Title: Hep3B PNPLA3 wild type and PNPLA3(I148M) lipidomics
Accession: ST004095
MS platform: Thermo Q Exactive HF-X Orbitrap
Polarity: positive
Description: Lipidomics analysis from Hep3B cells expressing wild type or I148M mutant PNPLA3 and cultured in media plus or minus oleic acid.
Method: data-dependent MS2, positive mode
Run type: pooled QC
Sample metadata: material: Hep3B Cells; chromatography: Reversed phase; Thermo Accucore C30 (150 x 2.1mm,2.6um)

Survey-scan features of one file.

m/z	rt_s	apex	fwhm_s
213.452	1276	6.7e5	4
909.858	1277	2.0e6	9
1291.192	1277	1.6e6	7
213.196	1277	1.0e6	4
629.550	1277	9.6e5	8
214.558	1277	8.4e5	4
862.152	1277	8.3e5	3
873.730	1277	9.6e5	4
550.490	1278	4.6e5	4
1315.200	1278	2.5e6	3
1449.353	1278	1.5e6	3
608.569	1278	1.5e6	4
981.864	1278	1.4e6	5
523.471	1278	8.6e5	4
671.573	1278	5.1e5	5
1911.752	1278	4.0e5	4
1780.633	1278	3.5e5	4
1237.154	1278	2.2e6	4
994.877	1278	1.4e6	7
302.790	1278	1.1e6	4
709.612	1278	9.8e5	3
965.854	1278	7.4e5	7
273.257	1278	3.8e5	5
243.210	1279	7.0e5	5
1833.701	1279	4.5e5	2
247.242	1279	3.6e5	4
1835.710	1279	2.8e5	3
1194.110	1279	9.7e5	3
1859.722	1279	7.6e5	3
257.226	1279	6.8e5	5
259.242	1279	5.6e5	6
1886.740	1279	5.1e5	5
215.179	1279	4.4e5	4
1216.096	1279	4.1e5	3
992.870	1279	3.9e5	3
936.807	1279	3.0e5	2
1267.184	1279	2.9e5	3
273.185	1279	2.8e5	4
614.586	1280	2.3e6	4
1807.692	1280	1.4e6	3
287.273	1280	4.8e5	5
698.590	1280	2.3e5	4
313.289	1280	2.2e5	4
1341.218	1280	8.8e5	6
1292.195	1280	7.5e5	5
371.432	1280	5.5e5	5
367.287	1280	4.9e5	4
953.403	1280	4.3e5	4
642.616	1280	3.7e5	3
649.592	1280	2.8e5	6
274.273	1280	2.8e5	14
991.937	1280	2.7e5	4
937.428	1280	2.7e5	4
968.862	1281	1.6e6	6
973.896	1281	1.5e6	5
949.818	1281	6.8e5	3
936.437	1281	3.8e5	3
537.535	1281	2.9e5	7
313.321	1281	2.7e5	11
680.480	1281	2.6e5	6
211.096	1281	2.3e5	13
916.831	1281	1.2e6	6
954.846	1281	6.7e5	6
697.589	1281	4.2e5	4
1541.414	1281	3.7e5	8
987.832	1281	2.7e5	6
233.226	1281	2.3e5	5
565.565	1281	2.1e5	13
1832.666	1281	2.0e5	5
970.878	1282	2.9e6	12
617.550	1282	1.5e6	7
383.366	1282	9.1e5	4
1367.233	1282	6.8e5	6
338.341	1282	6.6e5	19
383.330	1282	4.9e5	4
1251.170	1282	4.8e5	4
655.566	1282	4.4e5	6
721.664	1282	4.1e5	7
1568.436	1282	3.9e5	7
1515.400	1282	3.7e5	3
589.518	1282	3.4e5	3
727.637	1282	3.4e5	3
954.419	1282	2.9e5	3
1001.932	1282	2.6e5	4
239.127	1282	2.2e5	15
965.567	1282	2.1e5	4
217.105	1282	2.1e5	7
893.782	1282	2.0e5	2
1858.676	1282	1.7e5	4
927.032	1282	8.9e5	5
910.769	1282	8.2e5	5
902.817	1282	7.3e5	24
911.760	1282	6.0e5	5
928.048	1282	5.9e5	5
939.838	1282	5.3e5	6
681.582	1282	5.2e5	4
214.561	1282	4.3e5	3
660.599	1282	4.0e5	5
1369.241	1282	4.0e5	6
1846.680	1282	2.1e5	3
1543.419	1282	2.0e5	3
888.836	1282	1.9e5	2
929.069	1282	1.9e5	6
713.655	1282	1.8e5	3
229.714	1282	1.8e5	5
563.502	1283	3.7e5	4
901.820	1283	3.3e5	4
736.543	1283	3.1e5	13
872.774	1283	2.5e5	2
912.750	1283	2.2e5	5
725.655	1283	2.0e5	9
229.959	1283	1.9e5	4
923.803	1283	1.8e6	5
890.815	1283	1.6e6	4
919.743	1283	5.0e5	4
961.817	1283	3.3e5	7
1329.218	1283	2.7e5	7
987.910	1283	2.6e5	5
1304.205	1283	2.2e5	7
339.345	1283	1.7e5	7
974.914	1284	1.0e6	6
1368.237	1284	6.5e5	6
939.777	1284	6.1e5	5
1819.660	1284	4.1e5	4
975.871	1284	3.8e5	3
1619.464	1284	3.5e5	5
261.109	1284	2.1e5	11
673.611	1284	1.8e5	4
758.221	1284	1.8e5	2
862.820	1284	1.1e6	4
589.555	1284	5.4e5	4
1393.250	1284	3.8e5	4
1419.266	1284	3.3e5	2
1079.945	1284	2.9e5	10
1569.440	1284	2.4e5	6
723.601	1285	8.6e5	15
1330.220	1285	3.2e5	8
1356.236	1285	2.9e5	2
1014.941	1285	2.0e5	3
723.509	1285	1.9e5	10
703.654	1285	1.7e5	9
948.891	1285	1.7e6	8
942.847	1285	7.5e5	5
1793.644	1285	4.2e5	4
1593.445	1285	3.5e5	6
1028.930	1285	3.5e5	12
1567.431	1285	3.2e5	7
759.716	1285	2.6e5	9
864.797	1286	7.1e5	3
367.335	1286	4.1e5	12
897.787	1286	2.1e6	5
1767.630	1286	4.9e5	3
949.858	1286	4.0e5	3
223.204	1286	1.9e5	5
1277.186	1286	1.7e5	6
900.671	1287	8.7e5	4
885.094	1287	8.3e5	5
913.761	1287	6.4e5	5
901.688	1287	5.7e5	4
886.084	1287	5.0e5	4
758.713	1287	4.2e5	12
948.852	1287	3.9e5	4
887.072	1287	2.2e5	3
1303.201	1287	2.2e5	9
875.801	1287	2.0e5	5
902.707	1287	1.7e5	4
836.805	1287	9.5e5	4
563.539	1287	6.2e5	6
735.628	1287	2.0e5	7
1060.926	1287	8.2e5	11
1239.170	1288	2.7e5	2
1742.617	1288	1.7e5	3
1529.416	1288	2.0e5	3
565.518	1289	2.1e6	5
871.772	1289	9.9e5	3
876.801	1289	7.7e5	20
381.351	1289	5.3e5	4
850.783	1289	4.6e5	4
859.414	1289	3.5e5	4
874.314	1289	3.5e5	3
628.603	1289	2.6e5	4
887.747	1289	2.6e5	3
875.332	1289	2.3e5	4
860.402	1289	2.2e5	3
897.858	1289	2.1e5	3
1279.200	1289	2.0e5	4
727.670	1289	1.9e5	8
882.837	1289	1.7e5	5
1265.186	1289	9.3e5	3
1503.400	1289	3.5e5	3
756.664	1289	2.8e5	3
464.373	1289	2.5e5	5
654.618	1290	2.9e6	4
810.790	1290	3.5e5	2
1355.233	1290	2.9e5	4
1291.202	1290	2.9e6	3
980.863	1290	1.5e6	4
996.894	1290	1.1e6	9
1317.218	1290	4.7e5	3
1594.448	1290	4.0e5	2
